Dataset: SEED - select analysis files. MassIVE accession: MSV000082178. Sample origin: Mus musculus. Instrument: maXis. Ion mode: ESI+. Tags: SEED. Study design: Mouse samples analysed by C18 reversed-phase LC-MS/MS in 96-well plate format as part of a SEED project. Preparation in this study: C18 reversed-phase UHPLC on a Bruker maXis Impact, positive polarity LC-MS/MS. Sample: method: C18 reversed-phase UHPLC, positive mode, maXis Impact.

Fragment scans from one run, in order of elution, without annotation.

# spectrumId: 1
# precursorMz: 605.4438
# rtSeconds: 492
|m/z|intensidad|
|:---|:---|
|135.1162|11|
|279.2372|24|
|281.1784|10|
|293.2100|67|
|294.2162|19|
|299.1909|31|
|307.1882|16|
|317.2015|66|
|318.2073|16|
|325.2758|12|
|335.2228|243|
|336.2256|72|
|337.2341|15|
|367.1967|29|
|372.2354|10|
|503.2462|10|
|549.2524|13|
|559.2415|12|
|591.2665|15|
|603.4103|100|
|605.4428|1000|

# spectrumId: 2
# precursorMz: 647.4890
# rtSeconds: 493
|m/z|intensidad|
|:---|:---|
|319.2281|107|
|333.2408|253|
|334.2485|61|
|337.2365|1000|
|338.2389|234|
|339.2432|26|
|552.5345|29|
|645.4363|21|
|647.4893|381|

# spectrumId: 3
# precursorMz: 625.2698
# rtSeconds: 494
|m/z|intensidad|
|:---|:---|
|331.9577|24|
|393.9724|29|
|413.9788|24|
|455.9899|22|
|466.2393|24|
|475.9950|37|
|477.9908|50|
|492.2233|25|
|538.2607|84|
|539.2617|36|
|540.0076|120|
|558.0168|52|
|565.2493|77|
|566.2546|37|
|607.2593|20|
|622.0333|1000|
|623.0378|214|
|623.4414|37|
|623.4899|77|
|625.2701|177|

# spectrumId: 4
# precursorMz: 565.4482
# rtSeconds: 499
|m/z|intensidad|
|:---|:---|
|293.2108|137|
|294.2140|24|
|295.2264|100|
|296.2292|21|
|565.4483|1000|

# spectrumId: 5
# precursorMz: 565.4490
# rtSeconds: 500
|m/z|intensidad|
|:---|:---|
|293.2113|153|
|294.2138|28|
|295.2264|115|
|296.2303|24|
|563.4286|6|
|565.4490|1000|

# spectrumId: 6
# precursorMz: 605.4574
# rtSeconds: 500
|m/z|intensidad|
|:---|:---|
|325.2139|1000|
|326.2175|228|
|341.2001|30|
|476.2249|22|
|515.2488|38|
|521.2587|21|
|531.2430|84|
|549.2548|34|
|550.2597|60|
|559.2369|86|
|560.2423|25|
|577.2495|27|
|591.2656|223|
|592.2714|26|
|603.4111|48|

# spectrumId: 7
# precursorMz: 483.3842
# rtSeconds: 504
|m/z|intensidad|
|:---|:---|
|453.3742|156|
|481.2688|54|
|481.3685|385|
|483.3840|1000|

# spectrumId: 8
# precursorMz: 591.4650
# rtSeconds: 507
|m/z|intensidad|
|:---|:---|
|293.2113|129|
|294.2142|18|
|321.2421|113|
|322.2477|30|
|591.4648|1000|

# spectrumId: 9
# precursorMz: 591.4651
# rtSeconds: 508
|m/z|intensidad|
|:---|:---|
|293.2116|125|
|294.2139|17|
|321.2426|120|
|322.2458|27|
|461.2320|6|
|505.2324|5|
|533.2587|35|
|534.2638|13|
|591.4647|1000|

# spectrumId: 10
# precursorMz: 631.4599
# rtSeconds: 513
|m/z|intensidad|
|:---|:---|
|279.2314|17|
|293.2143|52|
|319.2267|106|
|320.2307|33|
|321.2447|21|
|333.2083|104|
|334.2126|28|
|335.2222|414|
|336.2246|81|
|361.2386|296|
|362.2340|41|
|629.4393|40|
|631.4600|1000|

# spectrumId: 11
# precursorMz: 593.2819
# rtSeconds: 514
|m/z|intensidad|
|:---|:---|
|217.1974|27|
|293.2119|46|
|311.2254|53|
|321.2421|32|
|533.2621|132|
|534.2638|65|
|591.4649|429|
|593.2824|1000|

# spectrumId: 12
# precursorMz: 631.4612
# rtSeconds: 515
|m/z|intensidad|
|:---|:---|
|233.1682|39|
|279.2309|74|
|319.2328|68|
|333.2105|153|
|335.2219|215|
|361.2372|177|
|362.2430|80|
|629.4401|56|
|631.4595|1000|

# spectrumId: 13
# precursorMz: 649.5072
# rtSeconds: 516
|m/z|intensidad|
|:---|:---|
|321.2441|31|
|333.2414|42|
|337.2386|384|
|338.2430|59|
|351.2552|126|
|352.2550|29|
|647.4921|665|
|649.5081|1000|

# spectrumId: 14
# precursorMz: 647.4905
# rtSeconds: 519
|m/z|intensidad|
|:---|:---|
|333.2432|141|
|334.2472|33|
|337.2383|1000|
|338.2421|209|
|339.2445|22|
|647.4933|442|

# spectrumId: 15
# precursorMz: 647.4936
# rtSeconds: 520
|m/z|intensidad|
|:---|:---|
|333.2447|159|
|334.2486|35|
|337.2393|1000|
|338.2423|215|
|339.2453|23|
|647.4944|371|

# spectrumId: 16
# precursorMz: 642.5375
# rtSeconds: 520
|m/z|intensidad|
|:---|:---|
|81.0706|42|
|95.0866|76|
|107.0841|21|
|109.1024|95|
|121.1013|32|
|123.1182|69|
|135.1190|56|
|137.1345|49|
|147.1178|38|
|151.1503|29|
|155.1078|29|
|161.1347|66|
|163.1499|23|
|165.1281|27|
|173.1204|46|
|175.1482|23|
|179.1450|49|
|223.1725|25|
|237.1877|22|
|243.2134|60|
|261.2240|158|
|262.2282|45|
|279.2353|461|
|280.2393|78|
|293.2498|22|
|297.2453|75|
|333.2436|132|
|337.2389|1000|

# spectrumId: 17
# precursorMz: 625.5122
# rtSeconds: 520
|m/z|intensidad|
|:---|:---|
|81.0692|23|
|95.0865|52|
|109.1026|48|
|121.1037|23|
|123.1183|42|
|135.1187|25|
|137.1337|21|
|147.1190|39|
|161.1343|43|
|165.1276|24|
|179.1446|22|
|223.1726|24|
|243.2151|56|
|261.2238|98|
|262.2301|28|
|279.2348|349|
|280.2375|83|
|297.2476|63|
|393.9734|25|
|415.9746|32|
|456.0005|27|
|475.9954|44|
|477.9971|56|
|540.0122|132|
|541.0156|27|
|558.0184|46|
|622.0362|1000|
|623.0396|275|

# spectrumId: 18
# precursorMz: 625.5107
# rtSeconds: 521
|m/z|intensidad|
|:---|:---|
|95.0875|34|
|109.1023|26|
|123.1180|34|
|137.1341|24|
|161.1349|20|
|243.2133|23|
|261.2233|59|
|279.2352|178|
|280.2375|46|
|297.2468|44|
|353.1628|27|
|393.9756|21|
|413.9816|23|
|455.9942|24|
|475.9963|22|
|477.9951|56|
|540.0113|121|
|558.0272|44|
|621.9203|25|
|622.0364|1000|
|623.0394|272|

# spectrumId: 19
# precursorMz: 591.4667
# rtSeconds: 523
|m/z|intensidad|
|:---|:---|
|291.2000|24|
|293.2150|45|
|295.2278|431|
|296.2321|71|
|306.2828|29|
|319.2277|789|
|320.2307|176|
|321.2386|53|
|589.4507|1000|
|591.4651|480|

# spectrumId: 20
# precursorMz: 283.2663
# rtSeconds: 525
|m/z|intensidad|
|:---|:---|
|69.0702|355|
|81.0713|326|
|83.0876|269|
|93.0707|395|
|95.0888|498|
|97.1036|319|
|107.0867|1000|
|111.0810|262|
|116.1068|292|
|121.1035|668|
|135.1172|319|
|149.1366|345|
|153.1262|252|
|163.1499|362|

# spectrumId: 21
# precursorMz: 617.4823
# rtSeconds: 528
|m/z|intensidad|
|:---|:---|
|319.2283|1000|
|320.2319|209|
|321.2439|718|
|322.2480|144|
|617.4828|446|

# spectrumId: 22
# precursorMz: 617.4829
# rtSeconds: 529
|m/z|intensidad|
|:---|:---|
|319.2282|1000|
|320.2315|206|
|321.2436|709|
|322.2473|129|
|617.4830|386|

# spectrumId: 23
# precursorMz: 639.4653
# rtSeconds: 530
|m/z|intensidad|
|:---|:---|
|279.2363|51|
|280.2392|74|
|301.2271|64|
|302.2242|80|
|341.2111|949|
|342.2136|198|
|343.2255|1000|
|344.2299|152|
|535.2722|64|
|552.2723|148|
|579.2715|64|
|580.2803|78|
|639.4642|122|

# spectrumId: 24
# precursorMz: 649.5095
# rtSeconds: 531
|m/z|intensidad|
|:---|:---|
|185.0133|46|
|189.0086|96|
|291.2339|36|
|335.2618|49|
|337.2409|384|
|338.2406|58|
|349.2430|43|
|350.1650|91|
|351.1664|59|
|353.1677|193|
|354.1704|36|
|355.1627|60|
|552.5501|87|
|553.5416|41|
|647.4383|137|
|647.4924|542|
|649.5089|1000|

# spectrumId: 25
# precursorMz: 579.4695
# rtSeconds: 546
|m/z|intensidad|
|:---|:---|
|87.0467|46|
|295.2293|109|
|296.2310|25|
|307.1816|11|
|307.2288|181|
|308.2308|38|
|559.4946|10|
|579.4701|1000|

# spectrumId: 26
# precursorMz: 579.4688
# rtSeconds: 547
|m/z|intensidad|
|:---|:---|
|87.0439|19|
|137.1338|12|
|147.1189|14|
|295.2297|118|
|307.1716|18|
|307.2307|185|
|308.2320|25|
|579.4690|1000|

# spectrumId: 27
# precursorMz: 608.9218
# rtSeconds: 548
|m/z|intensidad|
|:---|:---|
|87.0452|765|
|117.0948|136|
|203.1341|154|
|261.1732|117|
|279.2338|259|
|547.2836|184|
|588.3962|291|
|588.8948|232|
|607.3033|1000|
|607.3875|120|

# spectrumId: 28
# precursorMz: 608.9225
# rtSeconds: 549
|m/z|intensidad|
|:---|:---|
|87.0453|186|
|203.1307|21|
|279.2385|23|
|547.2791|203|
|548.2832|55|
|588.3990|30|
|607.3021|1000|

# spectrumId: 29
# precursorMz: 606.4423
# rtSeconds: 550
|m/z|intensidad|
|:---|:---|
|87.0453|677|
|145.0893|65|
|203.1303|109|
|341.2028|65|
|460.2268|67|
|461.2351|76|
|547.2796|1000|
|548.2280|66|
|548.2870|305|
|549.2844|71|
|578.2633|87|
|579.3133|61|
|603.4131|222|
|604.4302|102|

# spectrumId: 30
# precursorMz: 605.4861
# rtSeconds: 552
|m/z|intensidad|
|:---|:---|
|87.0457|7|
|307.2298|157|
|308.2325|29|
|321.2453|76|
|322.2476|18|
|547.2793|8|
|603.4205|5|
|605.4860|1000|

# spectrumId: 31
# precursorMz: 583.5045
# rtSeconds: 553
|m/z|intensidad|
|:---|:---|
|83.0871|102|
|95.0869|166|
|97.1030|219|
|109.1034|167|
|111.1188|157|
|121.1031|222|
|123.1185|122|
|133.1034|151|
|135.1190|373|
|137.1345|114|
|139.1136|182|
|147.1196|183|
|149.1355|111|
|151.1137|125|
|151.1506|165|
|153.1295|254|
|161.1353|191|
|165.1308|180|
|179.1454|153|
|217.1981|849|
|218.2015|142|
|235.2096|1000|
|236.2125|198|
|253.2198|707|
|254.2221|135|
|263.2422|100|
|279.2373|119|
|285.2479|420|

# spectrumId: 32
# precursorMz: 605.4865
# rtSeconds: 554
|m/z|intensidad|
|:---|:---|
|307.2296|195|
|308.2326|37|
|321.2458|102|
|322.2488|25|
|605.4859|1000|

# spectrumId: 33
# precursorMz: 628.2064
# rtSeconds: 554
|m/z|intensidad|
|:---|:---|
|73.0488|99|
|91.0591|53|
|149.0464|50|
|167.0586|68|
|223.0671|548|
|224.0696|122|
|225.0466|237|
|226.0469|55|
|267.0028|52|
|281.0566|91|
|285.0143|370|
|286.0146|101|
|297.0872|92|
|299.0674|521|
|300.0657|134|
|301.0639|72|
|303.0255|41|
|355.0763|1000|
|356.0771|390|
|357.0739|193|
|359.0349|265|
|360.0351|97|
|361.0343|45|
|371.1077|235|
|372.1095|80|
|373.0928|57|
|429.0962|100|
|430.0950|43|

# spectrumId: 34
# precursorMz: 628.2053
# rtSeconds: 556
|m/z|intensidad|
|:---|:---|
|91.0581|105|
|149.0458|111|
|167.0594|120|
|207.0367|53|
|223.0679|549|
|224.0640|88|
|225.0463|271|
|227.0460|56|
|267.0058|109|
|281.0534|128|
|285.0156|380|
|286.0140|85|
|287.0105|80|
|297.0853|68|
|298.0893|53|
|299.0671|497|
|300.0677|111|
|301.0638|59|
|331.2314|70|
|355.0765|1000|
|356.0772|403|
|357.0730|119|
|359.0345|218|
|360.0382|148|
|371.1103|168|
|372.1054|80|
|373.0961|87|
|429.0992|56|

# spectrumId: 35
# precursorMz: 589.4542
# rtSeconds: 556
|m/z|intensidad|
|:---|:---|
|123.1195|20|
|279.2336|25|
|297.2498|35|
|337.2419|84|
|553.4906|24|
|587.4453|22|
|587.5607|66|
|589.4548|1000|

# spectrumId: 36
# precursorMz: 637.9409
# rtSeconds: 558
|m/z|intensidad|
|:---|:---|
|87.0453|1000|
|90.9793|155|
|117.0935|145|
|133.0868|123|
|145.0882|149|
|203.1359|226|
|359.2161|182|
|617.4239|160|
|617.9182|205|
|635.1599|519|
|636.1389|123|

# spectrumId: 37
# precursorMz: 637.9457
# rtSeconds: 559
|m/z|intensidad|
|:---|:---|
|87.0460|1000|
|88.0509|53|
|117.0920|197|
|145.0928|54|
|158.9675|90|
|175.1358|70|
|184.8899|54|
|203.1308|177|
|226.9536|102|
|233.1790|62|
|283.2686|75|
|341.1959|82|
|417.2474|72|
|475.3056|52|
|617.4219|237|
|617.9258|103|
|635.1619|89|
|636.1625|75|

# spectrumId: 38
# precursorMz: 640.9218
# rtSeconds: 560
|m/z|intensidad|
|:---|:---|
|87.0458|313|
|88.0494|30|
|145.0844|36|
|200.1249|53|
|203.1311|71|
|341.1948|34|
|359.2251|51|
|417.2507|72|
|475.2965|31|
|533.3347|54|
|617.4186|111|
|617.9171|62|
|618.4164|26|
|640.9240|1000|

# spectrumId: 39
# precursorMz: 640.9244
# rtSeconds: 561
|m/z|intensidad|
|:---|:---|
|87.0457|508|
|88.0499|36|
|203.1316|70|
|261.1733|32|
|341.2021|31|
|399.2403|33|
|417.2561|40|
|475.2979|39|
|533.3303|39|
|591.3860|36|
|617.4199|110|
|617.9258|102|
|618.4150|32|
|640.9221|1000|

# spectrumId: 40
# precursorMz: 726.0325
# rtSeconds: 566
|m/z|intensidad|
|:---|:---|
|87.0437|314|
|115.0788|413|
|117.0938|1000|
|175.1325|369|
|447.3017|372|
|538.5094|324|
|599.4442|556|
|600.4422|297|
|621.4324|259|

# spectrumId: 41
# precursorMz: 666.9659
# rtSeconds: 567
|m/z|intensidad|
|:---|:---|
|87.0460|1000|
|117.0914|114|
|200.1241|103|
|203.1308|233|
|233.1808|128|
|417.2544|102|
|599.4390|277|
|646.4548|108|

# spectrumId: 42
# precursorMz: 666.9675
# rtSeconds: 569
|m/z|intensidad|
|:---|:---|
|87.0458|1000|
|88.0480|93|
|115.0778|71|
|117.0932|146|
|145.0880|91|
|175.1354|82|
|200.1238|58|
|203.1335|201|
|224.0942|43|
|233.1845|57|
|240.9193|43|
|261.1740|57|
|319.2169|56|
|342.2069|43|
|359.2048|48|
|373.2427|52|
|399.2442|63|
|417.2523|89|
|533.3428|74|
|591.3816|47|
|599.4344|60|
|622.0569|45|
|646.4441|189|
|646.9448|160|
|649.4229|66|

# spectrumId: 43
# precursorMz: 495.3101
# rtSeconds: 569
|m/z|intensidad|
|:---|:---|
|158.9657|45|
|493.5465|32|
|495.3105|1000|

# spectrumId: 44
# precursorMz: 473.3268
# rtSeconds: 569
|m/z|intensidad|
|:---|:---|
|249.0729|239|
|305.1348|387|
|306.1390|101|
|361.2011|1000|
|362.2023|286|
|417.2656|225|
|418.2768|55|
|471.3382|533|
|473.3213|120|

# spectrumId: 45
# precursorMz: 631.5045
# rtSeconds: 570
|m/z|intensidad|
|:---|:---|
|321.2470|487|
|322.2495|110|
|333.2468|1000|
|334.2497|216|
|335.2520|25|
|631.5049|504|

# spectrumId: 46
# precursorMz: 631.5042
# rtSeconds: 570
|m/z|intensidad|
|:---|:---|
|321.2467|523|
|322.2494|98|
|333.2469|1000|
|334.2495|227|
|631.5046|456|

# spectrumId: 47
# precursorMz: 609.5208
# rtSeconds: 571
|m/z|intensidad|
|:---|:---|
|81.0716|246|
|95.0870|343|
|107.0873|70|
|109.1034|247|
|121.1021|155|
|123.1196|195|
|133.1024|105|
|135.1195|182|
|137.1359|193|
|147.1202|185|
|149.1354|81|
|151.1164|83|
|161.1349|269|
|163.1521|88|
|165.1302|177|
|175.1501|75|
|177.1674|71|
|179.1471|191|
|223.1732|103|
|243.2171|219|
|261.2267|665|
|262.2314|141|
|279.2367|1000|
|280.2410|155|
|293.2532|276|
|294.2579|83|
|311.2634|265|
|312.2681|96|

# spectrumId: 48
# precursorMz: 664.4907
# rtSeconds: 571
|m/z|intensidad|
|:---|:---|
|87.0456|1000|
|117.0942|218|
|145.0901|84|
|200.1286|84|
|203.1330|317|
|233.1787|158|
|261.1688|95|
|341.2024|179|
|417.2484|102|
|515.3277|79|
|533.3422|77|
|646.4545|139|
|662.4454|128|

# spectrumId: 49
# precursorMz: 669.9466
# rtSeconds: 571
|m/z|intensidad|
|:---|:---|
|81.0320|24|
|87.0457|244|
|145.0871|27|
|200.1239|27|
|203.1313|78|
|279.2382|28|
|341.2054|29|
|359.2177|20|
|361.2485|39|
|399.2455|23|
|417.2501|30|
|418.2621|27|
|475.2993|46|
|591.3804|39|
|646.4410|76|
|646.9225|42|
|647.4368|25|
|649.4246|27|
|669.9469|1000|

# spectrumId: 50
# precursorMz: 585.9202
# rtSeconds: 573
|m/z|intensidad|
|:---|:---|
|99.0800|943|
|157.1260|567|
|184.8947|847|
|295.1913|611|
|565.3945|764|
|565.8947|675|
|582.3909|644|
|582.8813|1000|
|583.3836|522|

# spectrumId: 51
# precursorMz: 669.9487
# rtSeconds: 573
|m/z|intensidad|
|:---|:---|
|87.0461|295|
|99.0822|48|
|203.1335|84|
|341.1993|46|
|359.2145|50|
|417.2618|98|
|646.4454|96|
|646.9459|40|
|669.9495|1000|
